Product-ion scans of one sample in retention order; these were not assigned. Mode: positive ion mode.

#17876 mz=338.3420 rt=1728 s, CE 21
[90.9087,106]
[98.1078,113]
[112.0301,110]
[125.0529,107]
[136.1684,114]
[256.2634,123]
[338.3416,999]

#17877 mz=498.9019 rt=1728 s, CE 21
[168.8148,738]
[193.0412,828]
[250.2666,999]
[259.3251,932]

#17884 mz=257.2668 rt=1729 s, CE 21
[134.8872,65]
[144.8320,64]
[257.2668,999]

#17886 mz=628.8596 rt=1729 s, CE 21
[87.0687,208]
[146.1515,216]
[203.0858,999]
[286.0980,261]
[335.1394,229]
[345.8573,229]
[352.7553,231]
[577.6388,234]

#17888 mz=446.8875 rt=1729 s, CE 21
[91.8881,186]
[149.0232,270]
[203.0856,999]
[233.7797,191]
[395.2721,195]

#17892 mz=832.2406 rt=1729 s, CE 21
[89.9612,51]
[136.1237,52]
[143.9305,56]
[149.0448,91]
[203.0850,279]
[221.0843,115]
[227.8534,60]
[233.9588,57]
[239.0955,72]
[281.0503,79]
[285.0096,90]
[287.0925,51]
[299.0622,169]
[325.3219,54]
[355.0698,577]
[359.0284,86]
[415.0374,95]
[665.6052,64]
[687.1177,55]
[747.2351,57]
[832.2402,999]

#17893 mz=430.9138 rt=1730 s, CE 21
[58.0272,167]
[92.0542,176]
[158.9639,999]
[167.1884,154]
[203.0855,870]
[386.7593,167]
[403.2118,160]

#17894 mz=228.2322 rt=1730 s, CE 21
[53.9020,57]
[58.0876,61]
[66.9180,53]
[66.9313,68]
[203.0852,320]
[228.2320,999]

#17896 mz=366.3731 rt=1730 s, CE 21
[55.0753,152]
[203.0851,999]
[266.0325,159]
[335.8498,156]
[356.7484,164]
[366.3734,620]

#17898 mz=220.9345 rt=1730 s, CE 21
[90.9766,999]
[220.9340,405]

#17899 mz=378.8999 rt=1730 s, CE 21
[100.1360,999]
[101.0486,961]
[114.1210,912]
[122.9352,877]
[210.8698,980]

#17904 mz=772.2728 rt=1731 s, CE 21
[116.9503,658]
[127.9401,838]
[128.0084,677]
[130.1454,702]
[135.9691,705]
[148.1842,705]
[187.8803,724]
[221.8343,774]
[461.1907,745]
[653.2979,781]
[669.4145,798]
[756.7632,763]
[772.2699,999]

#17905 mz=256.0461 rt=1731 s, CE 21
[64.9399,76]
[183.0273,73]
[194.0093,708]
[203.0858,437]
[213.2224,67]
[216.9204,68]
[241.8228,66]
[256.0458,999]

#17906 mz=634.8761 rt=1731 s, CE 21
[172.1528,148]
[176.9031,150]
[203.0854,999]
[241.8165,157]
[269.9569,174]
[342.4185,171]
[592.3439,162]

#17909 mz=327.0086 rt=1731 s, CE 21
[100.0953,999]
[141.9475,833]
[170.1168,814]
[244.0852,925]

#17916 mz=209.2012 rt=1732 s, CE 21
[121.0871,21]
[209.2011,999]

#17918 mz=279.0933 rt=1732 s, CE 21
[57.0700,130]
[59.9435,94]
[149.0234,999]
[163.8543,97]
[167.0341,435]
[203.0855,617]
[279.0927,748]

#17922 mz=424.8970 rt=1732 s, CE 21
[57.0722,260]
[158.9643,999]
[287.2639,304]
[300.2654,297]
[346.1976,276]
[356.3142,260]
[424.8966,762]

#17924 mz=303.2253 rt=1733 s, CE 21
[102.1278,999]
[121.9178,219]
[277.8715,254]
[278.2057,261]
[284.1736,260]

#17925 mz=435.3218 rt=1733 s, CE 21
[79.0651,857]
[82.1143,975]
[98.9620,898]
[169.9927,759]
[203.0708,725]
[233.7392,999]
[397.1278,882]

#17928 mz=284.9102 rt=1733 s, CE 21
[52.0597,153]
[80.9479,377]
[164.9201,217]
[192.9080,167]
[203.0852,999]

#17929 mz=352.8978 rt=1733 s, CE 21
[103.9097,974]
[109.0888,999]
[137.9914,896]
[303.7849,819]

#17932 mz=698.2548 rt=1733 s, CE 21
[129.9164,210]
[141.8857,163]
[203.0854,999]
[219.8263,187]
[221.0842,480]
[225.0434,322]
[238.8548,181]
[239.0961,238]
[295.1023,260]
[698.2532,867]

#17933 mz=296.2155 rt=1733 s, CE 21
[87.0650,68]
[90.9769,82]
[125.1075,158]
[203.0857,491]
[207.1855,436]
[220.9277,64]
[290.9445,62]
[296.2155,999]

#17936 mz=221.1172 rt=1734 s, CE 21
[68.0600,79]
[90.9767,326]
[147.8540,90]
[148.9167,83]
[166.8797,86]
[221.1172,999]

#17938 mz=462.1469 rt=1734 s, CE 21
[73.9327,899]
[93.8917,972]
[93.9123,872]
[221.2437,999]
[371.9906,848]
[439.8080,890]

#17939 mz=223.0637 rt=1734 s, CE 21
[56.9393,145]
[61.0127,130]
[63.0713,137]
[149.0237,203]
[153.0504,125]
[203.0851,999]
[223.0636,907]

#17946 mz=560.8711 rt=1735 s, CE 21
[93.0857,164]
[139.8836,181]
[158.9638,184]
[171.8671,156]
[203.0854,999]
[206.2624,162]
[337.1797,169]
[375.8499,167]
[400.2304,186]
[416.3890,171]

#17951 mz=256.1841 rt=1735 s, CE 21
[50.9314,15]
[176.0372,16]
[194.0091,143]
[203.0857,111]
[207.7554,15]
[256.1839,999]

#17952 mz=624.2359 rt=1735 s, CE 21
[185.0353,178]
[189.2037,195]
[203.0853,999]
[239.0952,377]
[295.1031,431]
[441.3727,190]
[474.6908,182]
[624.2354,703]

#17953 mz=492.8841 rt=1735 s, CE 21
[54.9897,72]
[102.1277,999]
[103.1313,88]
[131.1628,81]
[156.0682,70]
[158.9641,233]
[160.1437,73]
[164.8433,74]
[166.8332,73]
[220.9343,101]
[273.7497,73]
[314.1903,87]
[316.6942,72]
[359.0709,86]
[492.8824,98]

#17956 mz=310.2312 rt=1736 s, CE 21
[61.3863,159]
[62.7834,208]
[63.7436,178]
[65.5601,176]
[76.4147,167]
[86.1984,174]
[88.3023,166]
[98.3981,172]
[122.6378,160]
[126.0698,172]
[134.3347,173]
[207.1858,410]
[221.4280,217]
[231.6194,162]
[310.2308,999]

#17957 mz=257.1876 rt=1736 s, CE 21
[52.0417,115]
[92.0506,114]
[168.1911,112]
[187.8320,104]
[196.8509,127]
[203.0850,720]
[257.1872,999]

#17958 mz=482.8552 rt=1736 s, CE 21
[64.0342,999]
[108.8768,993]
[197.9992,864]
[223.9095,884]
[227.0128,839]
[272.2375,875]
[471.3374,910]

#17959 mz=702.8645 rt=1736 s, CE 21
[87.8987,171]
[196.9664,183]
[202.0654,315]
[203.0856,999]
[489.4809,181]

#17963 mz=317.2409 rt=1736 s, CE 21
[55.9784,358]
[59.9661,299]
[94.9158,294]
[102.1277,999]
[247.7369,323]

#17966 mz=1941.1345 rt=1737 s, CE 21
[181.9000,195]
[202.0780,999]
[218.9501,172]
[263.2731,165]
[265.3288,168]
[310.5279,194]
[316.2246,175]
[419.0605,241]
[589.6038,185]
[1484.4966,193]

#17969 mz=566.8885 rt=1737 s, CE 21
[63.9574,169]
[69.8784,199]
[71.9254,198]
[202.0780,999]
[203.0837,208]
[265.8405,208]
[295.0205,188]
[353.3613,194]
[531.7698,213]
[550.0386,215]

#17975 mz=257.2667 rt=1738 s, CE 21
[63.9731,68]
[147.8372,70]
[202.0776,450]
[257.2668,999]

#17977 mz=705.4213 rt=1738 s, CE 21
[75.9193,209]
[99.1311,161]
[192.7720,172]
[202.0776,999]
[210.1456,160]
[591.5056,163]
[605.3666,195]

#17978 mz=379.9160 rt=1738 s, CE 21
[114.8836,195]
[189.1561,188]
[202.0780,999]
[283.2405,210]
[323.1314,215]

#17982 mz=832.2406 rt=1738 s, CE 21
[94.9764,50]
[202.0778,308]
[221.0844,73]
[221.8449,57]
[225.0433,56]
[239.0946,71]
[258.2567,55]
[281.0528,67]
[299.0617,226]
[355.0702,558]
[359.0286,118]
[415.0358,78]
[434.6862,49]
[586.3218,52]
[589.9875,56]
[801.6608,57]
[832.2399,999]

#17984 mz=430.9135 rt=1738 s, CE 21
[53.9294,121]
[138.9573,131]
[158.9640,999]
[202.0777,700]
[203.0857,195]
[220.1989,137]
[256.0935,148]
[312.1541,152]

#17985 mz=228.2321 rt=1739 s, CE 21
[56.9609,78]
[82.9102,78]
[168.1748,84]
[183.8248,68]
[191.8585,73]
[202.0776,477]
[203.0824,70]
[228.2320,999]

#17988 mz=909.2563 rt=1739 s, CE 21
[180.0305,139]
[202.0776,999]
[203.0829,124]
[244.9893,140]
[366.0439,141]
[381.7316,126]
[529.2247,141]
[577.1609,136]
[909.2592,317]

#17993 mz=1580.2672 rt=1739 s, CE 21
[187.3672,950]
[261.4660,948]
[301.0982,904]
[309.6629,920]
[467.8429,843]
[552.1316,899]
[565.2734,936]
[929.3911,999]

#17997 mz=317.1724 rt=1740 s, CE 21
[102.1276,760]
[250.9960,418]
[268.1711,307]
[299.1612,389]
[313.3706,338]
[317.1725,999]

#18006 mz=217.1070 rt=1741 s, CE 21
[155.0701,173]
[173.0811,153]
[203.0851,315]
[217.1060,999]

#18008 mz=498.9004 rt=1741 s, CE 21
[75.9218,801]
[169.1617,868]
[188.1614,999]
[337.9596,958]
[484.5575,972]
[492.0592,809]

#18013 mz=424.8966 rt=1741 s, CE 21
[90.9769,209]
[93.0680,135]
[97.0302,145]
[158.9641,541]
[203.0851,999]
[373.7165,161]
[379.7455,150]
[424.8967,344]

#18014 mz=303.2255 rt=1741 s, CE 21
[50.1010,361]
[63.1300,390]
[97.5525,438]
[102.1277,999]
[102.2222,373]
[110.4478,395]
[124.0763,376]
[138.3345,447]
[157.8806,369]

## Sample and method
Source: Homo sapiens; human cytomegalovirus
Acquired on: Thermo Orbitrap Exploris 240
Study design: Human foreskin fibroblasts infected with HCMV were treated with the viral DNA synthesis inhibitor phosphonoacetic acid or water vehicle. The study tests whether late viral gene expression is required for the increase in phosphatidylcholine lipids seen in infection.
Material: cultured primary fibroblast cells
Method: positive mode, reversed phase C18
Treatment: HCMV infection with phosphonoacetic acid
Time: 72 hours post infection
Strain: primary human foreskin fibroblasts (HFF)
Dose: 100 ug/mL
Title: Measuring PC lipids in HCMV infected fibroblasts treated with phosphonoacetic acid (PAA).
